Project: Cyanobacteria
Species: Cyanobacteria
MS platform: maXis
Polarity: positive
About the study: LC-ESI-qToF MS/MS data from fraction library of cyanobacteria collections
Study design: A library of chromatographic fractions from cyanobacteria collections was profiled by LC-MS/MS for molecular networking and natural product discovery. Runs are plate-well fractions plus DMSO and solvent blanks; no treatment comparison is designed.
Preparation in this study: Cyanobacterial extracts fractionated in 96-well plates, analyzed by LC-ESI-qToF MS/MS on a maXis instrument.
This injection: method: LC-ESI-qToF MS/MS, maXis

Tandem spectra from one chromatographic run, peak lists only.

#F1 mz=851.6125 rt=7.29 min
806.8040 6
638.8957 6
615.3312 6
439.3121 20
438.4155 6
438.3023 36
437.3006 100
417.2801 6
399.3200 6
351.1551 5
350.8904 5
280.1490 5
226.9594 6
183.1370 7

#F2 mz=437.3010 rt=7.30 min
437.3025 100
435.3053 15
409.9169 10
404.2627 9
396.7822 12
396.2669 12
392.3177 13
392.1965 11
374.2745 9
342.0249 11
325.6865 11
217.0636 10
212.1680 9
141.1161 12

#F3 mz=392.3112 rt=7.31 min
392.3113 100
375.3030 15
374.2969 29
325.1695 8
291.2137 11
290.2040 14
250.1771 11
249.2281 8
249.2016 13
238.1768 9
236.1592 14
221.1743 42
195.1288 12
145.1042 8

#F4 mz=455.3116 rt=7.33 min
455.3124 100
415.3389 2
397.3021 2
360.2390 2
351.2932 3
327.2620 2
307.1546 2
269.1948 2
267.7045 2
261.0863 2
183.1343 2
177.0526 2
159.1047 2
135.0867 2

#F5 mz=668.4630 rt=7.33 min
668.4666 100
659.9678 10
650.9545 9
650.4537 9
471.2768 11
455.3087 10
452.3025 21
443.2964 19
434.7922 51
434.2928 67
425.2876 13
397.3000 17
379.2986 9
298.3431 9

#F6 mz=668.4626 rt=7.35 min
668.4643 100
659.9708 17
650.4939 18
455.3102 17
452.3066 34
447.2422 17
444.3037 14
443.3055 21
435.3008 32
434.7937 35
434.2947 45
425.2874 19
404.7876 22
397.2978 23

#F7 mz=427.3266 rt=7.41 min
410.3153 50
409.3095 100
395.2928 64
391.3026 55
386.7567 37
363.3016 44
361.0895 41
357.8705 39
348.2260 39
288.9161 68
283.1351 39
244.2138 39
197.1313 51
167.0700 44

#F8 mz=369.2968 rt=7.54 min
369.2969 100
364.1820 9
349.2935 9
310.1230 9
305.2388 9
284.1238 8
280.0755 9
273.1868 11
223.0780 7
219.2095 8
202.7683 9
196.8993 7
179.0470 11
143.1020 11

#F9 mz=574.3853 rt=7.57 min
574.3928 11
520.7668 10
460.8467 11
449.3190 13
448.3141 22
447.3090 100
400.7173 12
378.1702 10
334.1794 29
305.1730 10
249.1075 13
248.1028 15
230.0886 11
163.1241 13

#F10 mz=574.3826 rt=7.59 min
574.3859 21
557.1685 8
494.5708 8
449.3182 15
448.3108 31
447.3727 8
447.3083 100
414.1881 8
368.6860 9
360.7231 8
335.1785 22
334.1807 39
288.9116 7
248.1067 16

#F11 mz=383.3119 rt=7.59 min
383.3114 100
381.2988 23
368.3192 9
344.3669 11
343.6545 8
343.2119 8
313.2209 10
296.9988 8
295.1152 8
285.0510 8
270.2509 9
233.0722 9
197.1343 8
119.0811 8

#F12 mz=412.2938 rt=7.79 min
412.2970 55
397.3068 23
396.2936 6
395.2943 6
379.3006 5
378.3301 6
377.3223 37
376.3185 100
303.2050 5
231.1378 6
215.1446 10
201.1310 5
177.0925 5
159.1156 6

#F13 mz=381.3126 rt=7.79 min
381.3153 41
379.2872 13
365.3137 11
364.3078 37
363.3040 100
354.3217 12
297.9841 9
276.1329 10
251.1811 12
250.1788 13
235.1463 12
223.1518 11
211.1470 14
209.1326 13

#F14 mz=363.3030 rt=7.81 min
363.3049 100
301.2604 6
251.1747 9
250.1682 12
246.8648 6
236.1588 7
235.1483 8
210.1353 7
209.1340 8
197.1239 8
196.1255 6
195.1170 11
157.1018 8
155.0861 5

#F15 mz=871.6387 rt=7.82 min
871.6401 7
867.5464 4
485.2623 5
483.3379 5
469.2875 4
457.3171 9
456.3157 26
455.3113 100
454.2994 4
453.2901 18
440.3248 11
439.3189 26
433.4657 4
381.3161 4

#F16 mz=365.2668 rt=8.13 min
365.2663 100
363.3009 17
363.2591 11
348.2629 22
347.2558 29
339.2208 8
321.0539 7
305.2016 8
295.1476 7
268.7658 7
186.9100 7
181.0546 8
158.9633 7
135.0814 8

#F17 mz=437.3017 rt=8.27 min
437.3025 100
435.2723 6
422.3020 4
420.9102 4
414.7952 4
394.6837 3
390.2636 3
341.2316 3
304.1860 3
243.0300 4
239.1516 3
234.9229 3
179.2228 3
93.0734 3

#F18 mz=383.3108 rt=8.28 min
383.3117 100
381.2953 8
363.2933 13
335.8361 7
313.1939 8
296.1310 8
250.1685 9
239.0500 9
218.0764 11
211.1459 8
210.9579 7
209.1378 9
197.1303 9
157.1000 10

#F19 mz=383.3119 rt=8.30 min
383.3127 100
381.3116 12
377.0634 8
372.7779 10
363.3046 28
358.2405 9
335.1323 8
310.2664 10
302.6846 8
295.2000 8
251.1704 7
241.1686 9
173.0994 7
157.0500 7

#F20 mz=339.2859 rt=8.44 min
339.2877 100
323.2724 3
303.8045 3
299.2046 3
298.1766 3
275.1643 3
218.8473 3
211.1489 3
183.0221 4
175.1166 3
160.0074 7
141.9977 15
100.9906 3
100.9714 6

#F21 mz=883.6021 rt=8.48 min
883.6102 11
472.3094 3
471.3117 7
455.3035 8
454.3016 29
453.2986 100

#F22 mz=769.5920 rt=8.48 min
767.5101 11
554.8653 8
473.3199 8
471.3171 7
453.2960 60
342.2619 7
340.2973 11
339.2871 100
304.2254 8
285.9562 8
266.7000 7
203.2597 7
158.9696 9
133.0728 7

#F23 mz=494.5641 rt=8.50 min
494.5670 97
471.3026 12
459.2871 5
455.3100 8
454.3039 29
453.2979 100
450.7838 5
442.7943 5
406.7492 6
325.7955 5
298.2252 5
288.9263 7
226.9516 5
159.0173 5

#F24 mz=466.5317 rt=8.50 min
466.5341 100
460.2349 10
449.3857 10
435.3167 12
426.2832 11
346.0946 10
330.9241 10
315.6939 10
242.2806 11
232.0892 10
219.1720 11
205.0884 9
171.0819 10
160.0908 9

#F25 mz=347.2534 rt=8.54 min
347.2537 100
340.9103 6
320.9195 5
315.2541 6
309.2611 6
288.9244 5
285.1511 6
283.1682 7
245.0571 5
229.1773 5
215.1441 5
175.9840 6
151.0987 6
109.1122 5

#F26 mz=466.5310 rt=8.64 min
466.5342 100
461.3394 4
444.7420 4
443.8777 4
433.4439 4
423.3266 4
407.3216 4
391.6565 6
374.2012 5
351.2329 5
248.2768 4
242.2920 4
219.0945 5
205.9406 4

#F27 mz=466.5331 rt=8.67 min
466.5332 100
464.2859 6
431.3710 6
431.2883 5
422.3163 5
410.9576 5
353.3217 6
339.2774 5
257.1519 5
254.7765 5
242.2799 10
214.2491 6
189.0804 6
135.1144 5

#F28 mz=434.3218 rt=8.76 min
434.3213 100
432.3006 3
431.3104 4
424.7769 3
418.2919 3
414.1286 3
393.1503 3
316.2192 3
274.8104 3
273.9894 3
198.9991 3
171.1174 3
139.0358 3
123.1260 4

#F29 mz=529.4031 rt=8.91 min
529.4079 100
526.8309 7
449.1914 7
399.9218 7
398.3312 7
392.2176 6
363.2949 7
296.8963 7
269.1269 6
263.1299 7
247.1281 7
230.1313 7
158.9670 6
140.0899 8

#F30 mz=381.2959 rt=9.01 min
381.2975 100
363.3079 18
337.1298 8
335.7097 8
302.1944 7
252.1820 10
251.2094 10
251.1810 9
229.1030 9
208.2127 7
159.1252 10
137.0582 8
110.1046 8
109.1010 14
